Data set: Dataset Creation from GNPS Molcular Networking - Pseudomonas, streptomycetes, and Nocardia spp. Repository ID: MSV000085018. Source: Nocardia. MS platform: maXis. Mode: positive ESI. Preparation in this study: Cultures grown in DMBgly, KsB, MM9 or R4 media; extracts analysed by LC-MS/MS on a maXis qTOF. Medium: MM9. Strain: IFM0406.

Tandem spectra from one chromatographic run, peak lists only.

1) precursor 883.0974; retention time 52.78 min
pic 89.0604 / 4
pic 99.0808 / 6
pic 101.0599 / 5
pic 103.0751 / 7
pic 115.0759 / 5
pic 117.0914 / 7
pic 161.1176 / 5
pic 175.1325 / 6
pic 219.1597 / 5
pic 233.1745 / 5
pic 491.3203 / 4
pic 593.3848 / 5
pic 881.5810 / 9
pic 883.0923 / 100

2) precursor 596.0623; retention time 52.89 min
pic 81.0311 / 67
pic 85.0642 / 42
pic 89.0605 / 77
pic 117.0918 / 70
pic 389.2521 / 46
pic 433.2781 / 66
pic 463.3775 / 45
pic 491.3196 / 54
pic 535.3434 / 61
pic 593.3808 / 42
pic 593.3995 / 93
pic 593.5121 / 100
pic 594.4015 / 61
pic 594.5151 / 71

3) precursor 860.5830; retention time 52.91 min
pic 99.0809 / 39
pic 101.0716 / 18
pic 103.0759 / 23
pic 115.0759 / 31
pic 117.0912 / 38
pic 173.1172 / 21
pic 208.1368 / 34
pic 219.1595 / 20
pic 237.1576 / 19
pic 433.2772 / 19
pic 549.3592 / 28
pic 607.4026 / 23
pic 831.5573 / 18
pic 860.5735 / 100

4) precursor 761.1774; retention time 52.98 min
pic 99.0805 / 4
pic 101.0600 / 3
pic 103.0752 / 4
pic 115.0749 / 4
pic 117.0912 / 6
pic 147.1023 / 3
pic 433.2770 / 4
pic 491.3204 / 3
pic 549.3620 / 3
pic 593.3880 / 4
pic 758.5093 / 90
pic 759.0107 / 100
pic 759.5131 / 47
pic 761.1738 / 16

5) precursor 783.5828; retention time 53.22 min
pic 81.0312 / 5
pic 99.0806 / 3
pic 103.0755 / 3
pic 115.0754 / 3
pic 117.0916 / 6
pic 175.1331 / 3
pic 393.2984 / 100
pic 394.3017 / 24
pic 395.3064 / 3
pic 413.2670 / 53
pic 414.2702 / 14
pic 415.2773 / 5
pic 781.0240 / 9
pic 781.5266 / 6

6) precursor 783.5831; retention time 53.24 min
pic 89.0599 / 3
pic 103.0754 / 5
pic 115.0753 / 3
pic 117.0911 / 8
pic 393.2983 / 100
pic 394.3016 / 25
pic 395.3042 / 4
pic 413.2670 / 51
pic 414.2702 / 12
pic 415.2775 / 5
pic 607.4032 / 4
pic 780.5219 / 4
pic 781.0237 / 11
pic 781.5281 / 7

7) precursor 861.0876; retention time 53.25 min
pic 87.0810 / 9
pic 89.0591 / 8
pic 99.0815 / 8
pic 101.0960 / 12
pic 103.0755 / 9
pic 117.0909 / 15
pic 175.1329 / 9
pic 186.1238 / 8
pic 205.1444 / 8
pic 237.1577 / 9
pic 259.1694 / 8
pic 831.5560 / 8
pic 859.5750 / 14
pic 861.0797 / 100

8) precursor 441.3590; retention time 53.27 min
pic 71.0854 / 1
pic 74.0965 / 2
pic 89.0604 / 1
pic 101.0610 / 1
pic 105.0321 / 1
pic 121.1006 / 1
pic 137.0461 / 1
pic 227.2018 / 1
pic 316.0879 / 1
pic 379.2765 / 1
pic 438.5055 / 1
pic 439.2293 / 1
pic 439.3376 / 1
pic 441.3558 / 100

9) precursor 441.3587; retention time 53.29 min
pic 74.0936 / 1
pic 140.0411 / 1
pic 231.9721 / 1
pic 273.1687 / 1
pic 289.8962 / 1
pic 315.1183 / 1
pic 317.0843 / 1
pic 330.4108 / 1
pic 376.0027 / 1
pic 439.2301 / 1
pic 439.2707 / 1
pic 439.3182 / 1
pic 439.3404 / 1
pic 441.3567 / 100

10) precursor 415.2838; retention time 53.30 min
pic 116.0537 / 5
pic 171.0071 / 3
pic 189.0166 / 12
pic 190.0186 / 4
pic 191.0287 / 6
pic 232.1071 / 2
pic 301.1419 / 34
pic 302.1445 / 14
pic 303.1473 / 4
pic 345.1883 / 3
pic 413.2092 / 2
pic 413.2670 / 33
pic 413.3244 / 33
pic 415.2799 / 100

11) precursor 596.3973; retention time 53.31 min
pic 81.0310 / 77
pic 99.0800 / 57
pic 117.0918 / 73
pic 210.1097 / 59
pic 233.1741 / 49
pic 375.2373 / 56
pic 389.2516 / 58
pic 433.2780 / 79
pic 447.2922 / 52
pic 491.3228 / 55
pic 593.3954 / 58
pic 593.5120 / 100
pic 594.5183 / 84
pic 596.3951 / 58

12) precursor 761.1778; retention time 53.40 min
pic 81.0311 / 7
pic 89.0597 / 6
pic 99.0807 / 7
pic 103.0752 / 8
pic 117.0908 / 9
pic 375.2367 / 5
pic 433.2772 / 7
pic 491.3207 / 5
pic 549.3615 / 6
pic 651.4315 / 5
pic 758.5093 / 100
pic 759.0114 / 92
pic 759.5126 / 49
pic 761.1754 / 24

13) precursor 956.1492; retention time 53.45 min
pic 87.0442 / 33
pic 89.0597 / 33
pic 99.0808 / 36
pic 103.0754 / 51
pic 115.0750 / 32
pic 117.0908 / 65
pic 147.1014 / 43
pic 194.1188 / 32
pic 205.1439 / 34
pic 230.1506 / 33
pic 233.1738 / 33
pic 237.1577 / 36
pic 252.1636 / 45
pic 956.1372 / 100

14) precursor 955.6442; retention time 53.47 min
pic 89.0596 / 26
pic 101.0591 / 17
pic 103.0748 / 32
pic 115.0752 / 39
pic 117.0913 / 33
pic 147.1016 / 25
pic 161.1178 / 19
pic 201.1302 / 21
pic 205.1440 / 22
pic 219.1588 / 26
pic 233.1750 / 18
pic 237.1587 / 17
pic 266.1782 / 20
pic 955.6356 / 100

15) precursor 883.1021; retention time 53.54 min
pic 59.0493 / 2
pic 81.0312 / 1
pic 89.0598 / 3
pic 99.0805 / 2
pic 103.0759 / 3
pic 117.0908 / 3
pic 133.0861 / 2
pic 175.1331 / 2
pic 185.1163 / 2
pic 186.1240 / 2
pic 651.4297 / 2
pic 709.4722 / 2
pic 881.5842 / 3
pic 883.0929 / 100

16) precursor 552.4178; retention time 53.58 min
pic 87.0455 / 2
pic 89.0596 / 5
pic 133.0861 / 3
pic 195.0959 / 3
pic 211.0965 / 3
pic 237.0788 / 2
pic 311.2945 / 3
pic 313.1823 / 3
pic 415.2763 / 3
pic 485.3611 / 6
pic 519.3099 / 3
pic 549.3616 / 4
pic 550.6309 / 5
pic 552.4135 / 100

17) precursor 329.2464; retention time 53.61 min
pic 74.0971 / 3
pic 91.0526 / 2
pic 95.0857 / 2
pic 101.0733 / 2
pic 186.2211 / 9
pic 187.2254 / 5
pic 229.1043 / 2
pic 240.2664 / 3
pic 260.2018 / 2
pic 287.1583 / 2
pic 326.2030 / 2
pic 326.3788 / 65
pic 327.1786 / 5
pic 327.3821 / 100

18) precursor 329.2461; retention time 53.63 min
pic 74.0966 / 4
pic 90.0537 / 2
pic 91.0539 / 5
pic 186.2225 / 13
pic 197.0773 / 2
pic 229.1032 / 2
pic 240.2688 / 8
pic 263.0925 / 2
pic 273.1664 / 2
pic 326.3797 / 54
pic 327.1779 / 3
pic 327.2169 / 2
pic 327.2522 / 3
pic 327.3829 / 100

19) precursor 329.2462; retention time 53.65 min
pic 74.0608 / 2
pic 74.0963 / 4
pic 92.0584 / 2
pic 184.2063 / 4
pic 186.2224 / 8
pic 187.2255 / 7
pic 215.1336 / 3
pic 218.0568 / 3
pic 229.1021 / 6
pic 326.3791 / 86
pic 327.1768 / 4
pic 327.2159 / 3
pic 327.2511 / 7
pic 327.3824 / 100

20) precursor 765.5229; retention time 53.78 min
pic 81.0305 / 45
pic 87.0797 / 27
pic 101.0958 / 26
pic 103.0758 / 41
pic 115.0749 / 38
pic 117.0908 / 100
pic 219.1599 / 31
pic 233.1745 / 38
pic 291.2171 / 29
pic 437.2155 / 29
pic 593.3646 / 31
pic 609.3646 / 30
pic 763.5231 / 29
pic 765.5222 / 89

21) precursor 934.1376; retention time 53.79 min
pic 73.0285 / 50
pic 89.0598 / 78
pic 99.0805 / 64
pic 101.0602 / 50
pic 115.0752 / 96
pic 117.0928 / 92
pic 143.1072 / 38
pic 175.1330 / 58
pic 213.1088 / 45
pic 219.1605 / 78
pic 233.1745 / 100
pic 245.1532 / 44
pic 259.1677 / 54
pic 477.3030 / 54

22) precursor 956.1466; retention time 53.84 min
pic 89.0597 / 15
pic 99.0807 / 10
pic 101.0602 / 10
pic 101.0975 / 10
pic 103.0750 / 13
pic 117.0909 / 22
pic 175.1324 / 11
pic 191.1276 / 10
pic 208.1363 / 12
pic 233.1738 / 14
pic 237.1577 / 11
pic 266.1788 / 10
pic 665.4454 / 11
pic 956.1396 / 100

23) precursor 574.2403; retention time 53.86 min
pic 93.0060 / 9
pic 195.0997 / 9
pic 233.0739 / 9
pic 468.2409 / 63
pic 469.2453 / 14
pic 470.2375 / 60
pic 471.2409 / 14
pic 510.2637 / 100
pic 511.2644 / 44
pic 512.2587 / 65
pic 513.2589 / 14
pic 571.4193 / 35
pic 572.4241 / 23
pic 574.2366 / 13

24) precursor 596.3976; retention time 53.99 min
pic 81.0309 / 92
pic 89.0598 / 84
pic 103.0756 / 65
pic 117.0913 / 62
pic 186.1242 / 66
pic 201.1286 / 60
pic 389.2512 / 71
pic 447.2936 / 91
pic 539.2742 / 57
pic 549.3601 / 67
pic 593.4063 / 84
pic 593.5089 / 66
pic 594.4012 / 81
pic 596.3976 / 100

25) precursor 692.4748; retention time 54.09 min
pic 81.0312 / 10
pic 103.0758 / 8
pic 115.0754 / 7
pic 117.0911 / 12
pic 186.1249 / 6
pic 208.1371 / 6
pic 233.1754 / 6
pic 389.2521 / 8
pic 433.2776 / 6
pic 491.3200 / 6
pic 593.3889 / 6
pic 689.5218 / 7
pic 690.5193 / 7
pic 692.4702 / 100

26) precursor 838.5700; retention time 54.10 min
pic 89.0602 / 11
pic 99.0805 / 25
pic 101.0598 / 14
pic 101.0957 / 12
pic 103.0760 / 16
pic 115.0759 / 16
pic 117.0916 / 19
pic 161.1181 / 10
pic 208.1373 / 12
pic 243.1578 / 11
pic 695.4567 / 13
pic 709.4739 / 10
pic 809.5445 / 17
pic 838.5643 / 100

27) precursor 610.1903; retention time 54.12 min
pic 73.0466 / 10
pic 221.0848 / 18
pic 239.0949 / 25
pic 266.9992 / 15
pic 281.0523 / 12
pic 285.0102 / 32
pic 299.0618 / 22
pic 300.0617 / 8
pic 344.9775 / 7
pic 355.0707 / 100
pic 356.0715 / 33
pic 357.0684 / 28
pic 415.0371 / 10
pic 418.9967 / 6

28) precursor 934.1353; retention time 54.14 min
pic 89.0597 / 19
pic 101.0599 / 10
pic 103.0754 / 15
pic 117.0913 / 21
pic 161.1172 / 10
pic 173.1170 / 12
pic 175.1333 / 11
pic 201.1310 / 13
pic 214.1379 / 9
pic 223.1418 / 12
pic 229.1429 / 12
pic 651.4313 / 10
pic 932.6230 / 15
pic 934.1276 / 100

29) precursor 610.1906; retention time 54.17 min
pic 73.0467 / 11
pic 221.0845 / 23
pic 239.0953 / 28
pic 266.9995 / 15
pic 281.0516 / 10
pic 285.0102 / 30
pic 286.0103 / 6
pic 299.0623 / 26
pic 300.0633 / 9
pic 355.0703 / 100
pic 356.0710 / 31
pic 357.0682 / 20
pic 415.0372 / 7
pic 418.9969 / 10

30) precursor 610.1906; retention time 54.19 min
pic 73.0467 / 13
pic 221.0850 / 19
pic 239.0955 / 28
pic 266.9999 / 11
pic 281.0511 / 12
pic 285.0100 / 29
pic 286.0099 / 9
pic 299.0623 / 24
pic 300.0628 / 9
pic 355.0704 / 100
pic 356.0717 / 31
pic 357.0701 / 19
pic 415.0387 / 8
pic 418.9959 / 8
